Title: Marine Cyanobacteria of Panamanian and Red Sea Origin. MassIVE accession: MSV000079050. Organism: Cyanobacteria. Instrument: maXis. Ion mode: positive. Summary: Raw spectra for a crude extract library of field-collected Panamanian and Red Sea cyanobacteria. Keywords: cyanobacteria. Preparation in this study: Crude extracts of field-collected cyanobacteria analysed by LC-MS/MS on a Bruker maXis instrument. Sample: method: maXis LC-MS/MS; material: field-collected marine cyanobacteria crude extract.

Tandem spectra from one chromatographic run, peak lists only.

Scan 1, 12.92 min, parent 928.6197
mz,intensity
928.612,100
926.660,12
925.740,11
925.627,10
871.616,16
870.627,9
869.600,15
868.584,20
808.582,9
748.546,9
653.336,15
504.438,13
499.375,9
489.330,9
485.427,10
483.350,9
473.384,22
471.358,11
469.340,9
459.363,22
391.202,15
390.191,23
372.178,16
363.191,9
344.187,19
326.174,9
323.110,16
305.097,20

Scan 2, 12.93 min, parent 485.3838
mz,intensity
485.380,100
483.462,37
483.364,92
482.471,31
482.357,11
482.268,14
465.443,11
448.367,14
447.369,12
446.344,11
445.354,13
305.193,7
189.076,8
187.147,15
187.052,8
185.156,8
177.166,10
175.148,7
163.054,9
159.112,7
157.097,6
154.088,11
149.044,14
145.100,7
142.077,8
119.085,7
117.072,8
109.102,14

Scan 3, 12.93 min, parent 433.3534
mz,intensity
433.349,100
431.410,26
431.338,13
430.403,19
386.384,18
385.378,12
383.368,9
312.802,14
261.260,9
259.234,20
233.224,9
231.212,13
229.197,18
217.822,13
201.159,9
195.112,16
191.176,11
165.093,15
161.131,17
150.137,18
150.041,10
137.136,11
135.116,20
133.100,10
123.120,28
121.101,9
109.101,9
95.084,15

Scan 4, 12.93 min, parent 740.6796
mz,intensity
740.680,84
738.562,26
738.508,25
737.504,18
736.407,18
685.512,22
684.529,64
632.409,47
630.396,17
572.391,27
570.373,29
550.409,21
503.452,50
502.450,100
460.274,24
458.248,16
400.249,16
308.148,73
306.133,21
290.137,16
288.125,24
272.125,22
269.104,50
262.145,21
260.151,17
251.088,24
146.119,31
122.095,23

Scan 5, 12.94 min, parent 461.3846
mz,intensity
461.380,100
459.363,67
458.348,6
441.344,5
412.396,5
411.401,5
409.386,6
259.244,5
233.230,6
231.202,5
217.195,8
217.107,5
191.090,6
190.079,6
185.137,6
177.165,5
164.055,5
163.154,9
163.058,5
159.113,7
149.131,9
149.043,6
133.103,5
123.115,7
122.105,5
121.101,7
107.085,9
97.101,8

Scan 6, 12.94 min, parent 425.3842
mz,intensity
425.379,100
423.364,95
423.214,10
407.374,6
377.397,8
373.364,8
347.189,7
259.208,6
226.127,9
207.211,8
201.127,5
185.136,5
173.100,7
163.152,5
151.148,6
149.139,6
137.124,8
123.115,7
121.106,8
110.107,7
109.100,13
101.043,8

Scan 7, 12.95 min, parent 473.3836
mz,intensity
473.380,100
471.473,25
471.363,55
470.467,13
470.403,8
470.344,17
456.456,6
435.364,7
427.392,7
373.285,6
307.077,7
305.289,7
258.229,7
251.278,7
245.135,10
229.102,5
221.121,6
217.105,11
203.179,9
203.098,11
201.161,5
198.138,7
189.072,8
179.109,6
175.058,12
169.096,10
163.143,7
149.043,7

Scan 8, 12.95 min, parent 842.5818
mz,intensity
842.576,100
840.671,10
839.672,7
830.946,5
787.543,5
783.566,12
782.553,15
670.429,8
611.397,5
610.415,8
584.254,7
566.245,7
565.244,15
498.282,7
437.381,5
425.376,5
423.366,10
364.174,9
348.174,6
347.170,11
346.167,24
318.169,21
301.158,7
300.163,13
282.148,12
254.150,9
146.115,8
108.091,5

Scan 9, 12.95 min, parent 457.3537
mz,intensity
457.350,100
455.436,20
455.345,15
454.413,18
442.945,11
437.398,8
409.378,9
275.273,10
245.218,8
229.106,8
219.216,10
217.111,10
205.110,8
203.090,9
191.179,9
191.088,10
189.074,22
183.116,18
179.181,9
177.171,11
175.063,14
174.141,9
163.057,13
161.041,12
135.117,12
114.960,11
111.025,11
107.090,10

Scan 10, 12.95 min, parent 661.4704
mz,intensity
661.463,100
659.628,9
659.526,7
659.478,9
658.614,4
658.497,7
657.608,4
643.555,4
550.344,6
549.334,18
439.231,5
436.344,5
377.193,5
363.156,4
331.253,4
304.155,4
295.240,6
294.083,4
293.179,5
225.079,5
180.076,4
179.071,4
165.150,4
147.124,6
146.116,15
122.097,7
118.023,5
100.075,4

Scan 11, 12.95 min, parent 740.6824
mz,intensity
740.675,100
737.506,20
728.770,11
685.522,17
684.523,36
632.421,25
630.402,13
627.437,11
572.401,12
518.279,11
503.449,18
502.446,72
502.288,11
460.271,19
443.308,10
408.162,17
375.024,10
308.151,35
290.138,14
288.125,22
280.145,17
269.097,14
262.143,14
229.188,12
216.137,23
205.080,16
146.121,14
118.053,10

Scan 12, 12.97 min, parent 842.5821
mz,intensity
842.574,100
840.627,4
784.558,6
783.551,6
782.546,11
730.447,4
671.435,3
670.435,5
587.350,4
565.246,3
503.236,3
450.371,3
425.382,3
364.175,8
348.172,3
347.166,5
346.164,20
328.155,5
319.170,3
318.169,10
311.146,3
309.129,3
300.160,5
284.172,3
282.155,3
273.169,3
254.156,3
146.119,3

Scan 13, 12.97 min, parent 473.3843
mz,intensity
473.381,100
471.473,24
471.364,94
470.474,14
470.402,8
470.339,7
458.334,6
433.343,12
427.398,6
423.382,6
286.276,7
245.222,11
245.137,9
233.135,7
229.097,11
215.089,11
205.194,7
205.102,6
203.105,8
189.072,6
187.139,8
185.140,7
177.115,7
137.128,6
121.101,6
119.088,13
109.104,12
95.084,7

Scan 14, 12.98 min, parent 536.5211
mz,intensity
536.517,64
534.503,100
534.415,24
533.483,15
533.367,14
520.393,10
497.371,15
495.364,22
493.347,10
489.815,6
438.373,7
437.378,28
435.363,30
303.136,6
299.308,7
283.274,7
282.228,8
281.291,8
264.243,8
244.184,7
221.110,8
175.154,12
165.130,8
145.106,8
141.068,10
133.099,6
128.110,13
122.096,9

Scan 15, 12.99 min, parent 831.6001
mz,intensity
831.592,100
829.584,21
828.571,8
719.472,7
718.457,5
663.421,7
553.275,19
552.275,14
547.453,8
482.454,7
435.364,5
425.381,5
423.364,11
413.374,5
391.274,8
346.169,9
298.147,7
295.122,5
285.101,11
277.111,14
267.085,8
259.098,8
251.143,6
249.118,5
222.084,6
195.081,7

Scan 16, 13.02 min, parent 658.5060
mz,intensity
658.500,49
656.607,10
656.482,22
602.443,12
601.440,40
550.341,15
549.338,32
547.385,6
546.373,15
544.361,6
490.322,16
489.317,38
467.336,11
437.212,11
434.247,10
377.193,22
355.212,7
265.068,5
243.085,8
226.079,12
225.076,100
208.069,5
207.064,41
197.080,8
189.055,14
179.071,20
161.060,16
146.119,5

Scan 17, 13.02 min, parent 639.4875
mz,intensity
639.480,10
637.629,6
637.485,12
637.432,10
636.635,16
636.547,23
636.515,7
468.340,9
467.334,16
356.209,7
355.212,33
311.293,6
282.124,11
264.125,7
244.181,6
243.086,25
227.091,9
226.077,19
225.076,100
207.065,21
206.871,6
179.069,24
169.108,6
161.061,21
151.076,13
146.114,17
133.066,12
122.093,9

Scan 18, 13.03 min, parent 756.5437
mz,intensity
756.535,100
754.693,16
752.561,5
712.390,9
711.384,8
697.527,6
696.511,6
644.409,8
585.388,8
584.389,6
502.428,6
473.281,5
472.264,8
360.029,5
355.066,8
321.155,10
320.147,16
317.171,6
302.140,11
300.059,9
299.066,6
274.143,5
256.131,5
223.069,6
146.119,11
123.088,6
122.095,10
118.122,9

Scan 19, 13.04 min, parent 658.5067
mz,intensity
658.504,69
656.612,7
656.485,10
655.512,5
602.449,14
601.445,45
549.339,14
547.383,6
546.377,16
490.324,10
489.320,49
468.351,4
467.338,9
437.218,12
434.253,9
378.193,5
377.194,26
355.209,10
243.087,9
226.079,13
225.077,100
208.068,5
207.066,37
189.054,12
179.071,21
161.061,12
151.077,5
133.065,6

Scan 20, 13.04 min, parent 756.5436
mz,intensity
756.541,100
754.697,8
697.523,10
696.519,8
646.420,4
645.421,4
644.415,11
585.394,7
584.395,16
503.457,5
472.266,6
429.081,4
360.138,5
341.017,4
321.153,9
320.150,23
318.181,3
302.143,7
299.063,6
293.156,5
292.157,13
274.143,4
256.131,7
246.152,4
228.141,4
146.121,10
122.097,3
118.124,3

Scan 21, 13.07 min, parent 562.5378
mz,intensity
562.533,100
560.518,88
560.428,18
560.389,25
559.531,11
559.494,16
559.460,12
559.390,17
548.517,13
547.460,11
544.437,9
525.416,7
521.376,18
478.441,8
466.412,10
464.391,14
463.393,12
462.387,10
461.381,21
310.305,20
303.283,7
296.232,10
282.276,17
227.178,9
211.132,8
146.118,9
128.109,8
122.096,20

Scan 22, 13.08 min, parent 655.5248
mz,intensity
653.583,25
653.461,23
652.667,41
652.576,38
652.443,25
652.398,18
637.519,33
613.437,21
579.464,19
547.378,32
546.380,100
544.362,26
467.336,21
435.240,24
434.252,53
322.120,18
308.252,19
264.122,26
225.078,76
216.187,23
207.063,32
179.069,27
171.067,18
162.107,18
161.133,25
146.117,73
127.115,17
116.084,18

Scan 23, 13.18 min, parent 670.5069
mz,intensity
670.498,100
668.607,10
668.522,15
667.665,5
667.613,9
667.507,9
667.472,8
666.664,8
666.582,6
656.622,6
655.543,5
652.604,5
560.383,14
559.372,16
558.373,18
447.260,10
446.250,42
429.238,8
428.247,5
372.247,8
352.298,8
334.128,10
265.162,7
189.039,8
174.121,8
146.117,12
122.094,7

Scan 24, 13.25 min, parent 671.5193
mz,intensity
671.519,100
669.528,7
669.489,10
668.626,4
668.596,10
668.483,4
668.432,5
656.609,5
654.538,5
652.659,3
559.385,6
558.381,10
446.251,6
432.316,5
428.241,10
392.288,6
370.237,5
348.257,14
347.258,35
311.302,7
283.268,4
223.126,5
222.129,6
205.116,5
157.105,5
146.118,10
136.112,3
122.097,9

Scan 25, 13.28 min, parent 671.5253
mz,intensity
671.525,100
669.576,9
669.493,11
669.425,3
669.348,5
669.306,5
668.618,10
668.532,6
668.473,3
651.561,4
605.450,3
559.389,4
558.375,9
462.427,4
446.261,7
432.082,3
397.274,3
351.303,4
348.261,7
347.257,28
311.302,4
299.130,3
286.261,4
283.156,3
275.235,4
219.091,4
146.119,14
122.097,4

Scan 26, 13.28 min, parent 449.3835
mz,intensity
449.380,100
447.421,7
447.362,21
447.286,5
446.360,5
376.077,7
205.195,7
123.116,11
121.103,8
109.105,6

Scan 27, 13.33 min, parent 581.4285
mz,intensity
581.424,100
579.664,8
579.569,18
579.452,24
578.651,10
578.561,56
578.481,22
577.557,9
561.457,9
549.480,7
541.449,9
535.419,10
437.388,7
416.336,8
341.212,21
339.295,11
268.216,8
262.147,7
227.178,8
180.101,12
171.116,7
158.098,8
146.116,39
129.109,8
122.097,32
108.081,8
107.080,6
106.064,10

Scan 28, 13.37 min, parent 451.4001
mz,intensity
449.477,17
449.377,100
449.313,9
449.231,16
449.193,15
448.378,27
448.350,17
434.390,10
401.412,29
317.322,10
303.295,10
255.216,12
255.180,13
233.220,21
227.144,10
205.192,14
189.168,15
169.160,13
163.144,13
149.132,13
135.119,11
125.132,14
123.118,18
121.099,20
109.101,21
97.099,17
95.086,11

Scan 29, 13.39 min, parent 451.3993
mz,intensity
451.394,100
449.451,11
449.380,44
449.227,11
448.367,11
431.417,6
303.300,10
287.142,9
261.272,7
231.208,6
219.211,9
191.176,6
189.167,6
178.164,6
177.168,11
164.143,10
163.145,12
161.138,8
159.117,8
147.114,8
143.083,9
137.133,12
123.115,12
109.103,10
106.014,8
105.070,6
95.085,13
93.072,12

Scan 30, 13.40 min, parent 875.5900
mz,intensity
875.586,100
873.734,10
873.613,28
872.612,53
816.561,8
815.556,14
814.622,9
813.599,6
812.602,16
761.494,8
704.443,6
641.473,11
593.288,8
533.342,10
501.320,7
441.413,7
437.386,9
420.205,7
362.162,8
344.139,8
337.071,7
323.117,10
306.103,8
305.104,18
197.084,7
146.117,6
140.057,9
123.098,11

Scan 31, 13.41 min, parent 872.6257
mz,intensity
872.617,100
870.615,29
869.699,23
868.558,21
816.563,34
815.547,37
813.608,20
812.588,40
760.500,23
700.485,31
597.267,20
594.276,20
593.268,24
553.283,22
549.261,22
533.252,24
532.328,27
362.157,31
324.114,22
323.111,90
306.095,29
305.100,76
291.197,19
289.097,18
287.085,22
277.103,54
261.108,20
259.096,33

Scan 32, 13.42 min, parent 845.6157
mz,intensity
845.609,100
843.689,16
843.612,15
843.602,13
842.644,19
787.583,4
786.585,14
785.588,13
783.587,6
734.487,7
733.477,19
731.507,6
675.471,7
674.461,9
673.471,5
671.467,4
586.445,5
362.160,7
316.151,5
298.105,7
297.095,12
291.190,10
280.088,7
279.087,30
261.073,7
235.094,9
189.099,5
146.118,7

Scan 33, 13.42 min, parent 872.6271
mz,intensity
872.618,100
870.603,29
816.626,16
816.572,13
815.567,25
813.609,19
812.591,11
703.437,20
700.474,11
643.411,11
597.266,10
593.285,8
445.261,10
441.413,11
437.380,16
400.244,15
380.174,12
379.175,20
362.164,13
351.178,9
323.111,39
316.147,8
305.099,22
287.097,8
260.101,8
259.094,18
231.100,14
146.122,17

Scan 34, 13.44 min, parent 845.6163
mz,intensity
845.610,100
843.688,12
843.638,8
842.650,14
787.581,5
786.592,10
785.590,16
734.491,7
733.486,11
730.532,4
674.473,6
673.459,12
621.361,4
587.467,4
585.461,4
561.340,8
317.163,4
297.094,19
281.090,5
280.085,7
279.086,22
261.075,7
251.093,4
235.097,8
217.085,4
207.101,9
189.092,4
122.098,7

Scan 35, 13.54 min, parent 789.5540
mz,intensity
789.547,100
787.711,7
787.596,8
786.588,15
785.495,5
729.521,11
678.458,11
677.413,19
676.527,5
675.482,5
622.432,6
622.362,6
618.421,5
617.404,11
548.413,5
455.295,8
404.454,7
379.936,6
323.102,4
279.088,11
261.073,6
235.097,6
216.132,6
207.107,5
192.053,4
146.121,9
128.106,9
122.095,8

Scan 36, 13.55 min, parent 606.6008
mz,intensity
606.597,49
604.579,100
604.496,36
604.414,44
604.367,10
604.165,14
603.567,28
603.487,15
603.410,27
591.594,9
590.451,9
587.967,13
587.422,8
550.438,10
508.462,9
507.450,22
506.456,10
505.441,8
441.229,12
329.224,9
263.187,13
147.119,19
146.117,29
128.105,10
122.096,19

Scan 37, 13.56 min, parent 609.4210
mz,intensity
609.416,100
607.599,37
607.529,14
607.473,23
606.595,37
606.497,16
606.438,10
592.579,8
537.483,7
519.413,11
513.415,9
510.467,11
441.310,8
281.221,10
250.141,8
245.141,8
239.175,7
239.127,8
235.210,8
195.118,8
171.118,7
164.989,9
150.126,7
146.119,36
136.113,20
125.101,8
122.096,14
107.076,8

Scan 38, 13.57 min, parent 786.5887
mz,intensity
786.583,100
784.575,22
730.537,19
729.529,69
678.428,24
677.426,79
674.464,30
673.450,16
618.397,32
617.402,40
565.296,15
505.283,26
484.669,14
432.278,15
393.142,14
375.290,14
353.153,21
297.100,33
279.092,61
261.075,21
251.093,16
235.096,19
233.087,15
205.090,20
189.090,18
187.076,18
146.118,25
122.096,13

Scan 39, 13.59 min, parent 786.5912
mz,intensity
786.584,100
730.520,15
729.534,83
708.558,19
678.432,17
677.426,45
619.408,15
618.400,29
617.401,33
562.336,16
547.365,14
505.286,14
353.166,17
297.095,35
280.086,17
279.088,94
261.077,18
251.088,23
243.062,16
235.095,27
233.081,15
217.086,17
207.104,27
205.087,14
189.086,25
187.074,23
146.117,25
123.100,15

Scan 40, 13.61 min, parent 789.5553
mz,intensity
789.549,100
787.586,8
786.584,8
730.528,11
729.529,17
679.427,3
678.428,5
677.426,8
675.465,2
674.461,3
673.463,3
618.400,5
617.404,11
506.283,3
505.279,6
298.102,4
297.098,11
279.088,25
262.076,2
261.076,6
251.094,5
235.096,7
234.092,3
233.083,2
217.087,7
207.102,7
187.080,3
146.119,2

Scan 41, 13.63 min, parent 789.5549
mz,intensity
789.551,100
787.592,12
786.586,8
731.543,4
730.529,12
729.527,15
679.439,3
678.429,4
677.424,7
675.472,3
618.403,7
617.402,15
562.341,3
505.278,4
353.162,3
298.103,4
297.096,13
280.093,5
279.088,38
261.076,5
251.089,4
235.098,5
207.103,12
205.088,3
189.091,3
187.074,3
146.118,3
122.097,3

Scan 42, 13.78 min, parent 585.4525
mz,intensity
585.446,100
583.562,13
583.508,9
583.468,18
583.431,12
582.601,9
582.551,12
582.505,10
582.386,5
567.472,5
566.560,5
565.467,6
529.387,13
489.430,6
489.399,7
487.399,14
485.375,7
465.408,5
304.209,6
219.041,8
163.057,8
146.117,10
136.112,14
133.101,15
128.110,8
122.095,24
83.891,7

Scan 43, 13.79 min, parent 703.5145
mz,intensity
703.507,100
701.675,9
701.555,9
701.161,5
700.533,6
700.514,8
593.386,5
592.391,10
591.380,17
480.279,11
479.262,10
447.306,6
405.357,8
367.133,9
279.200,8
261.122,7
223.146,7
181.155,8
146.115,21
128.109,7

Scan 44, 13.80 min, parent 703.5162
mz,intensity
703.511,100
701.823,4
701.680,5
701.541,6
701.519,6
701.461,5
700.678,6
699.552,6
648.440,3
593.391,4
592.394,14
591.384,20
545.487,3
535.322,4
480.258,7
479.265,14
462.248,6
461.256,4
374.307,4
331.309,3
321.171,4
273.165,4
193.118,3
160.112,4
147.121,4
146.118,23
137.136,4
122.094,7

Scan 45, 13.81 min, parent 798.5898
mz,intensity
798.582,100
796.674,18
796.585,6
795.572,8
795.486,12
794.551,9
743.529,6
686.454,8
574.345,6
261.146,7
171.116,10
146.116,18

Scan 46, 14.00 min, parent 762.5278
mz,intensity
762.521,8
760.588,12
759.571,10
727.383,10
725.371,8
666.466,4
665.462,14
664.457,32
663.453,100
648.442,5
608.394,10
607.389,20
553.335,9
552.333,10
551.327,57
501.449,4
497.278,12
496.268,23
495.264,60
439.203,16
383.153,5
379.280,4
189.163,4
189.090,5
151.078,4
122.098,4
102.127,5
100.073,6

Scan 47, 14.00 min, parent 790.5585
mz,intensity
788.619,5
787.396,2
786.526,2
666.559,2
665.449,3
664.452,10
663.453,6
608.394,3
552.336,3
551.321,8
547.545,3
496.271,2
495.265,5
217.109,3
146.121,2
130.158,12
129.109,17
128.107,100
124.088,3
123.099,4
122.096,10

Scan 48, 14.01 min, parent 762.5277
mz,intensity
762.532,8
760.678,4
760.576,21
759.580,19
759.409,4
725.377,12
666.470,5
665.464,16
664.461,39
663.457,100
648.458,5
647.449,5
609.406,7
608.395,11
607.389,20
552.337,14
551.330,38
535.315,6
497.279,7
496.270,24
495.267,63
439.206,19
383.140,6
279.172,4
131.083,4
102.128,5
101.067,4
100.077,13

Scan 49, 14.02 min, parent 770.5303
mz,intensity
768.734,5
767.593,5
767.400,5
766.379,5
728.379,6
727.375,12
726.386,9
725.371,9
711.360,5
709.337,4
664.471,10
663.459,10
552.357,5
551.338,7
495.274,8
146.117,3
110.092,5
110.077,7
109.076,20
108.081,100
107.073,4

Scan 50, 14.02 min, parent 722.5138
mz,intensity
720.491,2
703.452,1
686.603,1
686.440,25
685.436,100
685.279,1
684.448,1
665.458,4
664.461,14
663.455,22
608.397,2
607.390,6
553.334,2
552.334,3
551.328,9
497.268,1
496.270,5
495.341,2
495.266,20
440.201,2
439.205,6
383.142,1
363.173,1

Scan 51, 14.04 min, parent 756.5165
mz,intensity
756.520,32
754.680,23
754.492,20
753.500,19
752.520,13
685.441,27
663.450,43
648.476,20
648.440,23
647.449,94
607.404,22
551.326,21
537.398,19
535.324,40
525.418,17
495.268,33
439.217,12
253.075,11
181.055,12
165.168,17
146.120,14
95.065,24
94.067,100
